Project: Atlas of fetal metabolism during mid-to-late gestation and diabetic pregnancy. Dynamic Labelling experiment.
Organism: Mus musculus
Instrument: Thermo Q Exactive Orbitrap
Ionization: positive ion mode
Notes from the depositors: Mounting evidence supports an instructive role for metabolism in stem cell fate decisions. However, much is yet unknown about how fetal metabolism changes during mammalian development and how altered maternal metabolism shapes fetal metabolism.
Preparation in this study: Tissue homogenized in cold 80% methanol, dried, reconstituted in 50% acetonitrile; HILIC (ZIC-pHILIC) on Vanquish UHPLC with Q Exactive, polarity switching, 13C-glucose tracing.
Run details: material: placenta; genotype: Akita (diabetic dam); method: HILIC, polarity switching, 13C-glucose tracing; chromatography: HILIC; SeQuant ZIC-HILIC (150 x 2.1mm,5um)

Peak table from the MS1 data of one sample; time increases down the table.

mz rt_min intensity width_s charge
158.0444 7.42 6.9e4 13 -
291.9735 7.42 6.1e4 15 -
238.0442 7.42 5.6e4 19 -
483.1087 7.42 5.2e4 28 -
412.1111 7.42 4.8e4 32 -
212.0835 7.42 3.5e4 39 -
275.9999 7.42 2.8e4 22 -
246.1803 7.42 1.7e4 13 -
425.0424 7.42 1.6e4 22 -
152.0467 7.42 1.5e4 19 -
345.1041 7.42 1.5e4 16 -
253.0510 7.42 1.5e4 46 -
274.0674 7.42 1.2e4 19 -
405.0933 7.42 1.1e4 16 -
80.9731 7.42 8.1e3 19 -
112.9998 7.47 4.6e4 16 -
86.0968 7.47 4.3e4 37 -
106.0862 7.47 3.0e4 13 -
384.1131 7.47 2.9e4 13 -
313.0071 7.47 2.3e4 13 -
315.9502 7.47 1.0e4 19 -
128.0816 7.47 1.0e4 13 -
230.2467 7.47 8.3e3 696 -
164.9536 7.47 7.0e3 16 -
259.9841 7.52 4.7e4 22 -
243.9798 7.52 3.6e4 26 -
98.9843 7.52 3.4e4 19 -
212.1039 7.52 2.7e4 26 -
198.9221 7.52 2.5e4 26 -
282.8385 7.52 1.8e4 26 -
297.0334 7.52 1.8e4 13 -
299.9763 7.52 1.5e4 23 -
161.1361 7.52 8.8e3 63 -
283.2814 7.52 8.1e3 97 -
261.9821 7.52 6.9e3 13 -
106.0863 7.57 7.0e4 13 -
367.1377 7.57 5.7e4 19 -
76.0397 7.57 5.6e4 20 -
433.1151 7.57 5.5e4 22 -
461.1368 7.57 5.3e4 26 -
